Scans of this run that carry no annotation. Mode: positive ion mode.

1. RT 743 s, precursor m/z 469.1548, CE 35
450.9388	100.0
433.3864	53.1
424.4206	4.7
409.4393	18.3
397.0629	6.6
394.9546	8.3
379.1895	19.1
324.7531	14.9
321.1698	12.1
307.1109	80.3
291.3171	7.0
289.0430	71.2
277.1860	3.9
271.1399	32.0
163.1389	5.0

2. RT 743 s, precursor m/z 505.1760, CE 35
488.2055	22.0
477.0987	46.0
470.1732	51.0
451.8407	79.8
445.2791	33.5
416.1385	64.6
407.4032	75.6
399.8343	100.0
373.9720	28.4
342.4041	41.2
325.9185	15.2
282.3082	27.4
199.9510	17.6

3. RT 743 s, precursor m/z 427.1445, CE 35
409.3524	92.5
408.3395	100.0
399.1265	9.0
397.1994	43.3
396.3776	17.0
391.4594	36.8
390.7648	12.0
372.7712	29.6
335.1361	28.7
325.1487	12.9
300.0356	8.3
299.1422	12.2
298.1190	17.6
271.3345	10.8
265.0048	32.6
264.2590	70.6
252.8998	11.7
234.8957	9.1
228.8882	10.8
181.0066	10.1
133.0598	34.2
126.8911	11.7

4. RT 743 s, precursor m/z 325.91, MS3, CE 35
319.1258	9.5
289.6986	100.0
272.3687	14.9

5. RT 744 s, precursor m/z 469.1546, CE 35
451.1941	87.8
433.1285	18.6
363.2312	27.3
333.1600	33.3
325.0468	12.7
309.0157	25.0
307.1313	100.0
278.9885	21.9
258.8755	13.7
252.8622	7.2
174.9354	24.4

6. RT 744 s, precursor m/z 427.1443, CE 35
409.4585	20.1
381.0835	3.4
373.0340	18.1
372.3594	13.7
371.4128	4.5
349.3488	20.7
333.3195	5.7
325.1443	36.7
298.2045	14.5
289.2540	16.8
285.2749	2.2
264.8890	100.0
258.9601	3.1
246.8059	4.4
239.2111	6.3
229.1059	7.2
205.1320	12.8
198.9639	3.4
139.1544	3.1

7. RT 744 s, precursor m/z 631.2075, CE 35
450.9647	23.6
433.2044	48.1
426.9944	68.7
386.8654	25.7
368.8752	50.7
343.9341	69.2
325.0206	100.0

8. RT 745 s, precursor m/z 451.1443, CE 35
433.1606	31.6
432.3680	11.7
415.1694	10.1
397.1059	16.3
391.0477	7.8
373.2469	10.0
361.3486	5.8
349.0095	5.8
288.8666	70.2
271.0168	71.1
253.1658	29.3
241.1026	100.0
225.1855	10.7
223.0477	7.8
221.1212	9.8
215.0912	9.0
212.9970	51.7
203.0432	5.6
185.0234	11.9
166.8855	9.0
162.8562	36.4
144.9492	15.3

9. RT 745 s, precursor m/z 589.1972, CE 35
281.1969	33.1
216.8282	100.0

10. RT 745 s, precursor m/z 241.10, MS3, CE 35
223.0267	12.1
213.1056	48.1
194.9887	100.0
180.8356	8.2
177.1631	4.1
172.8876	8.1
161.1326	15.1
145.0540	4.5
129.2049	6.5
124.9304	16.1
116.9261	6.1
96.8388	5.3
81.0113	12.5

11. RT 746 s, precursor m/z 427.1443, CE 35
409.0864	60.9
399.1695	24.7
390.2011	5.8
381.1348	24.5
369.0378	12.1
362.2281	3.7
324.9833	25.3
319.2402	15.4
316.3933	4.9
288.9407	21.7
264.9543	100.0
253.1737	4.7
236.9057	11.8
229.0668	12.6
163.1809	3.7

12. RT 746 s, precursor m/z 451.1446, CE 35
433.2448	47.6
415.0905	21.9
397.0480	7.7
391.0534	9.9
372.9065	10.9
343.0196	5.5
333.1913	5.3
325.1362	6.7
306.9504	6.2
288.9514	97.0
271.0139	96.3
259.0844	8.6
253.0290	23.2
241.0745	100.0
225.0340	11.8
221.0877	6.9
215.1103	7.6
212.9350	40.6
184.9094	9.2
173.1277	5.4
162.9941	41.9
144.9850	23.6

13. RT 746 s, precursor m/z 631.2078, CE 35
612.9993	33.3
595.1751	19.6
541.2534	10.0
487.3262	32.7
469.1502	100.0
467.9331	4.7
451.7365	25.9
450.9374	18.7
433.2775	6.8
345.7285	12.2
343.2617	19.8
340.9431	4.8
324.6685	99.3
306.9463	23.0
270.9437	17.8
264.9756	19.0

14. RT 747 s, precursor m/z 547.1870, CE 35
528.9880	2.2
518.6144	5.0
511.1668	10.3
377.1886	3.6
375.4240	10.0
351.4067	5.0
296.2779	100.0
240.9471	21.2

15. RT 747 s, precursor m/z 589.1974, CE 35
576.6481	31.8
553.4732	75.5
529.3842	76.2
523.0405	53.1
309.2610	49.0
307.3422	100.0

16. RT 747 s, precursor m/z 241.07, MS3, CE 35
223.1589	58.3
212.9758	61.8
201.9527	22.2
195.0284	100.0
183.1045	13.6
127.0484	29.4
116.9273	4.6
96.8511	27.7

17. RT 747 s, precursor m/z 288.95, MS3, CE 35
271.3745	30.2
235.0006	20.0
233.0470	100.0
198.9588	59.4
165.1072	17.5

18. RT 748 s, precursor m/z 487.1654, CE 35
469.0616	4.0
451.1806	6.7
324.9555	100.0
307.1029	3.1
288.9312	27.7
270.9729	4.6
258.8765	2.8
241.0800	2.3
162.9137	3.5

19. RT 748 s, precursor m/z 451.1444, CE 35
432.8345	26.5
415.1284	21.8
403.1649	7.4
373.1453	7.6
366.8145	8.0
355.2502	6.5
349.0492	7.6
288.9791	100.0
270.9001	60.6
258.8247	5.6
253.1246	21.7
243.0449	6.0
241.0507	83.9
228.7461	3.9
225.1467	9.2
220.8769	4.2
217.0659	3.8
212.9764	44.7
193.0446	4.0
184.9647	10.7
162.8801	39.6
144.8692	14.1

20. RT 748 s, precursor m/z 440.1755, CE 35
422.2369	47.9
421.0621	19.7
411.1389	38.8
404.3016	100.0
369.1999	50.0
334.2150	35.2
298.2262	46.4
160.0227	12.0

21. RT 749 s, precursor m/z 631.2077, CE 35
613.2001	28.6
612.5620	18.9
595.5276	14.2
559.4333	18.0
522.1437	8.9
486.8761	18.5
469.4046	37.5
468.7432	89.3
450.8586	34.0
450.0231	20.0
432.9861	18.3
415.0504	18.4
379.1080	7.9
325.3411	42.5
324.7224	44.8
306.9721	92.2
305.2612	15.2
288.9810	100.0
271.0177	9.3
258.2644	9.3
249.1107	10.8
207.2330	11.4

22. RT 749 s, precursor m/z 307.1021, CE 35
289.1467	100.0
279.0909	18.8
271.0751	39.1
265.2471	12.9
260.9883	8.0
260.1300	4.1
253.2424	10.0
243.1484	11.5
240.7253	11.5
229.0734	21.4
224.9445	3.9
219.0540	13.7
211.0786	7.4
198.9670	12.9
163.0808	12.6
161.1451	3.6
152.9726	7.8
147.0207	3.1
144.8506	8.3
127.0015	3.0
108.9905	7.9
98.9269	3.1

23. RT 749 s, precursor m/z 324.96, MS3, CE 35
288.9449	100.0
258.8414	42.7
241.3327	40.2
215.0845	67.6
145.1975	10.2

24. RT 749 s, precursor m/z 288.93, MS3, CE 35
243.0466	100.0
227.3121	62.5

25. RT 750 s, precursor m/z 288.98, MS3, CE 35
271.1767	100.0
258.8297	16.8
247.5369	21.7
216.9636	10.4
213.0099	70.8
201.2748	67.3
170.9387	62.1
163.1338	17.2
144.9979	17.4
126.9904	36.1
98.9877	7.9

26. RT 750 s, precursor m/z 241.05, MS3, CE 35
222.7022	6.6
213.0112	27.9
194.9517	100.0
182.8885	4.0
180.8444	4.3
173.0255	8.2
152.8658	24.8
126.9281	3.7
116.7487	9.7
110.7669	8.1
97.0188	11.6

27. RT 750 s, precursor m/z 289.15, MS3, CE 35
261.1362	100.0
259.0036	38.3
245.1826	24.2
242.9634	62.2
240.5457	9.7
229.1634	41.8
227.0026	13.0
225.0063	56.7
212.9816	6.7
199.0072	40.3
187.0930	21.2
181.0090	24.5
172.9153	21.2
144.9268	16.7
127.0007	30.9
116.8831	15.9

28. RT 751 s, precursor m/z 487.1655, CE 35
468.8484	6.3
451.1697	11.0
433.2480	2.6
415.0743	2.3
325.0614	100.0
324.3741	12.7
307.2628	4.5
288.8629	28.6
271.0387	9.4
259.1232	2.1
229.0437	4.0

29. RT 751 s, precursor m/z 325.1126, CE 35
306.9529	16.0
288.8439	100.0
271.0483	23.4
258.9836	12.0
258.2531	3.7
252.9987	8.3
247.0072	3.0
240.9107	5.3
229.1170	2.3
217.0130	3.2
162.9363	18.0
144.8840	9.9
135.0331	3.2
126.9605	5.7

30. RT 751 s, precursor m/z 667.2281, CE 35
650.4113	100.0
649.3353	7.0
622.5898	7.0
608.3517	11.1
507.2194	9.7
506.2831	22.0
488.3968	14.6
433.0203	3.4
404.1275	9.4
373.2214	8.9
344.1785	15.1
325.8793	5.6
298.1019	3.7
221.1816	6.8

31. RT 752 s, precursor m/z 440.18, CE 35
422.1389	100.0
421.3078	69.0
413.2961	66.6
410.0359	68.0
332.0736	25.7
242.3039	45.8
156.8209	90.0

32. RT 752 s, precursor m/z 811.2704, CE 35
774.4116	20.5
706.3091	52.7
699.2885	31.0
686.2452	100.0
649.1520	66.6
648.5337	43.5
631.1429	21.9
486.9210	54.7
420.7089	46.6
325.2966	57.5
301.2619	53.5

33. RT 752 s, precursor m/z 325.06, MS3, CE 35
307.0048	4.9
288.8497	100.0
277.2653	2.4
271.0592	16.5
258.9430	11.7
258.1456	6.4
252.9034	4.1
229.2050	2.4
162.8010	21.5
135.1311	3.1

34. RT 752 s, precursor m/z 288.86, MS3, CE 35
271.3763	100.0
252.8656	67.8
114.8706	54.9

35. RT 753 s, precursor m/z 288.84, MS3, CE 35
271.1884	78.0
261.1516	11.5
253.1559	100.0
243.0425	5.1
240.9407	13.9
235.0939	7.6
229.3972	15.3
228.7135	15.2
223.1088	27.0
217.3337	5.7
211.0758	26.2
206.6765	3.6
202.9991	44.0
188.7691	12.7
181.1388	5.1
170.9626	8.8
157.0948	6.7
154.8310	10.6
126.9585	46.5
116.9068	3.4
108.9843	8.9
96.9259	9.3

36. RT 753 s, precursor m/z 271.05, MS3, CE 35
263.8551	4.9
253.1485	66.7
243.1155	6.2
241.1328	100.0
235.0027	32.6
225.1550	14.7
223.0127	9.1
211.1194	7.8
207.1882	19.0
204.8249	5.9
196.7943	4.5
194.8876	3.4
193.0803	20.4
181.0397	23.3
156.8509	3.4
151.1666	3.3
144.9478	14.1
134.8651	4.2
127.0106	31.2
120.9398	5.6
108.7684	6.7
96.7783	6.8

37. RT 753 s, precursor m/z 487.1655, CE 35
468.9633	3.3
451.0138	8.5
325.0789	100.0
307.0675	6.2
288.9489	16.8
270.8915	6.1
258.7943	5.0
252.9799	2.2
162.8672	3.6

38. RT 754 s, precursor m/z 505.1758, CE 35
487.1779	100.0
420.2921	10.8
415.5015	3.9
366.9830	7.1
360.9841	3.1
342.7310	8.2
333.2173	2.2
309.3081	8.3
307.1658	3.1
271.0804	13.0
229.2781	3.4
215.2146	13.8
207.2396	11.5
198.9240	8.1
166.9772	8.0

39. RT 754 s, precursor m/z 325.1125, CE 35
307.1148	13.3
288.8300	100.0
271.0259	24.8
258.8039	13.9
252.9509	6.4
247.0927	2.7
240.9167	2.9
216.9739	4.3
162.9043	17.8
144.8747	8.4
135.0246	3.3
126.9682	4.8

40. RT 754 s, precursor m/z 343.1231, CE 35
325.1322	100.0
324.1729	18.3
323.2566	5.9
315.0820	17.7
307.1952	28.1
300.3201	12.2
299.0597	10.4
297.0240	5.8
288.8695	8.2
285.1982	11.8
278.7819	22.2
272.0639	7.6
259.0030	16.9
253.0923	14.3
241.1358	14.6
233.0130	10.5
217.0695	7.0
215.9790	8.5
215.1471	7.3
180.0014	8.7
179.1393	5.5
109.0200	6.7

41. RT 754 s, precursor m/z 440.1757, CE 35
426.4849	30.3
422.9594	100.0
421.9337	20.1
411.4422	24.2
405.2343	42.4
278.1584	70.4

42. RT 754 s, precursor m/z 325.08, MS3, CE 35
307.3085	3.6
306.3239	6.7
295.2157	4.9
289.0447	100.0
282.3547	2.2
270.8491	48.7
258.6393	12.6
253.1083	3.6
163.1171	8.4
145.0447	2.2

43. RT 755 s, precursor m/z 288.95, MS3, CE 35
252.9843	70.1
115.0519	100.0

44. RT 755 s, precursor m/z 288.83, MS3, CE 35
271.1475	100.0
260.8843	16.6
258.8664	5.5
253.0664	70.4
242.9727	6.5
235.2154	13.9
229.0867	11.2
226.1953	21.2
225.1966	19.3
210.8803	7.1
203.1861	18.4
187.1171	10.6
177.0385	10.2
175.0254	14.0
173.1546	4.1
170.3743	10.1
161.0103	11.7
157.0176	8.4
150.8224	6.1
144.8770	21.3
126.9572	49.3
117.2340	5.4

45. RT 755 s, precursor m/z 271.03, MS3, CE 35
253.0338	62.0
241.0653	100.0
235.0372	57.1
225.0687	31.4
223.2937	11.0
217.1966	25.8
211.0996	14.1
207.1320	6.7
203.0826	15.9
199.0396	7.2
195.0090	6.3
192.9974	43.7
189.1395	11.7
180.9806	26.7
176.8902	14.9
172.9615	6.7
151.1447	9.5
145.0905	7.3
138.7902	12.1
126.9754	54.3
122.8981	19.6
96.8960	20.7

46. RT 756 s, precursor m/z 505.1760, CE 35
487.5191	79.4
486.7444	100.0
476.4089	14.9
469.4004	35.1
468.3900	22.9
450.9285	21.5
445.4351	12.6
420.3970	34.6
389.2699	27.1
388.3188	36.5
361.1954	34.1
335.3715	86.2
325.2827	11.1
315.0010	22.7
307.8450	12.6
271.2596	9.9
265.0596	12.2
251.3011	11.3
241.2459	12.0
196.0004	42.4
185.0974	13.7
177.0707	27.3

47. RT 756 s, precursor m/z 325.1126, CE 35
306.9663	21.2
288.9095	100.0
288.2876	16.1
271.0964	26.7
258.7723	18.9
252.9380	7.8
246.9765	3.6
241.0286	4.1
229.0636	3.5
216.9528	4.0
199.1060	2.3
162.9393	20.1
144.8761	11.1
135.0680	3.6
126.9670	5.6

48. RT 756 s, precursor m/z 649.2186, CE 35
614.1291	39.5
505.2225	15.5
486.4904	7.1
356.0016	19.3
326.0112	22.5
324.8018	100.0
288.7652	26.3
271.2059	13.8
238.2272	5.0

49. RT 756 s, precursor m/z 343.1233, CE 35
328.3140	7.4
325.2224	100.0
324.3803	21.3
315.1381	14.4
307.1804	9.4
301.0846	7.1
300.3176	12.3
297.3175	6.8
295.2743	10.1
289.1178	12.1
283.2859	20.3
263.8216	9.1
258.9984	9.2
255.1628	9.3
251.3173	6.9
245.0392	10.9
233.0881	7.8
213.1185	7.5
199.2115	10.0
181.0045	22.7
152.9022	8.3
147.1483	10.9

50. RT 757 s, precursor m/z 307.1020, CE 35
289.1116	100.0
279.1845	21.7
271.1055	30.3
260.9780	7.3
258.8907	5.5
253.0550	7.4
247.1751	6.5
243.0569	24.5
241.0246	10.2
232.9915	4.7
229.0238	20.1
225.1508	6.7
219.1093	8.9
217.0006	5.7
213.0752	6.4
207.2380	4.8
203.0473	8.0
199.0693	12.7
170.9250	8.1
162.9449	18.2
144.9231	13.9
132.9321	7.4

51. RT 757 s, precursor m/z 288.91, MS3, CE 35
270.9639	100.0
261.2560	7.7
259.3265	2.9
253.0704	47.3
235.2461	4.0
226.9531	6.9
225.2493	3.9
222.9198	6.3
216.8559	4.2
210.9773	9.0
206.8912	5.4
205.0952	7.8
203.0975	12.1
189.1553	3.9
181.0519	10.1
172.9390	5.4
165.0148	8.2
163.0904	5.7
157.0359	4.8
138.9612	6.8
126.9497	6.2
99.0491	3.3

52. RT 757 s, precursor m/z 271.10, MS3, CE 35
253.0290	63.0
241.1405	100.0
235.0143	36.8
225.1087	9.3
217.1735	5.3
212.8980	15.4
211.1392	14.4
207.0712	10.2
205.1442	24.3
193.1358	14.6
191.0071	4.9
189.1164	8.1
186.9219	11.1
181.0574	14.3
169.1126	5.8
155.0117	5.6
151.2280	10.7
145.0661	19.7
126.6103	16.6
109.0246	6.1
98.8635	6.8
96.8892	12.3

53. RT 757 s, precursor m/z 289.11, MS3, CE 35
271.0712	100.0
261.1233	92.9
246.2119	41.1
245.2339	11.2
228.6869	27.3
226.9205	64.7
201.2554	30.0
193.2312	31.8
190.2191	13.7
181.1872	60.9
175.0312	8.6
163.0038	34.9
145.2021	20.2
143.2030	15.0
116.5492	24.3
111.1389	32.1
99.0963	29.8

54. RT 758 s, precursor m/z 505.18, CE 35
487.1898	100.0
486.4078	97.7
477.5446	4.7
469.2239	43.3
461.4518	24.9
459.3413	15.8
457.2968	16.9
405.3770	20.6
379.0154	31.9
359.4047	18.6
343.1143	27.0
342.1533	9.5
335.3953	24.3
324.7755	43.9
307.1450	8.0
296.8875	24.2
289.2825	10.9
286.1749	9.5
265.1099	11.3
246.8650	28.5
240.9229	27.1
237.2794	20.0

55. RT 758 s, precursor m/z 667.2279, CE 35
649.0474	100.0
647.1906	4.6
633.5974	5.2
612.8745	10.5
605.4274	19.1
586.2358	13.7
541.1297	19.5
504.9500	25.1
487.0848	27.6
486.3768	6.4
469.4813	13.7
456.1326	13.9
438.4714	11.2
433.7560	21.6
423.4505	8.8
410.1446	5.6
408.4711	4.3
402.7004	23.7
343.3165	10.8
324.9073	61.5
307.1810	21.0
250.8704	5.3

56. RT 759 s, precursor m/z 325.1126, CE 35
308.0648	23.3
289.8113	100.0
272.0186	23.0
259.8632	10.6
258.8019	3.5
254.0262	6.0
248.0100	2.2
241.0065	2.6
236.1391	2.2
230.0535	3.1
217.9683	2.3
163.8694	8.1
162.9817	8.5
145.9692	5.0
144.9443	3.8
135.9095	2.5
128.0462	2.7
127.1334	2.1

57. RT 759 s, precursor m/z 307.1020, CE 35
290.0500	11.5
289.0558	100.0
288.3401	6.7
279.1505	12.6
276.8995	7.3
271.0453	30.7
261.2465	8.2
259.3123	5.7
246.9768	8.6
243.0693	15.9
240.9983	20.3
235.1942	5.0
229.0922	14.6
225.0403	5.8
218.9719	5.6
217.0396	5.1
199.0593	20.0
193.0675	6.5
162.8376	17.6
152.8463	12.8
144.9244	7.9
126.9423	8.4

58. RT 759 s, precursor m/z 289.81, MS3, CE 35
271.8602	100.0
196.1715	19.4

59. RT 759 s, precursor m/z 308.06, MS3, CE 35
290.1854	100.0
280.1883	95.3
278.1472	14.7
266.3098	29.2
264.2243	12.2
263.4594	29.8
236.9983	23.6
232.1679	26.7
229.9967	34.3
227.0511	32.1
220.1716	9.0
109.8959	12.1
108.1912	13.2

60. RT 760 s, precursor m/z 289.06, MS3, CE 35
274.3375	85.8
271.1274	100.0
260.9749	50.3
252.8771	77.8
247.1854	73.2
243.1700	18.1
233.1306	34.7
228.9683	17.5
212.7669	31.4
211.0750	36.4
202.7234	9.6
192.9794	9.4
153.0752	8.3
129.0152	8.3
84.9155	8.5

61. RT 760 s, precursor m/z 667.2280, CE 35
649.0275	100.0
595.3371	7.4
523.4368	14.6
505.7162	8.8
429.0219	11.0
361.2487	13.8
329.8751	12.9
325.0156	7.4
222.9965	8.7

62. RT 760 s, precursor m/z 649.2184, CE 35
632.3209	22.9
631.6799	16.4
613.4238	5.2
560.2938	5.5
488.5358	6.7
487.8646	56.3
486.8537	32.5
470.1197	12.5
469.0227	15.0
451.8085	13.3
450.7155	5.9
419.3170	8.1
372.7961	11.0
362.2540	6.1
329.1696	5.4
325.9781	72.7
324.9014	100.0
322.0005	13.1
289.9574	17.8
289.0063	18.1
272.1625	9.1
223.1515	5.7

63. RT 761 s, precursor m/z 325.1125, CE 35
308.0503	21.2
298.0353	2.7
289.9412	100.0
272.0211	32.5
259.7454	9.1
255.2087	2.1
254.1067	5.3
248.0417	2.7
242.0112	2.2
218.0623	2.3
211.9911	2.6
200.1002	3.1
164.0154	3.7
163.1180	8.5
146.1201	5.3
127.9196	3.9

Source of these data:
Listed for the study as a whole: food metagenome, blank sample
Instrument: LTQ-FT (Thermo Fisher Scientific)
Sample: organism: food metagenome; food: Honey
Title: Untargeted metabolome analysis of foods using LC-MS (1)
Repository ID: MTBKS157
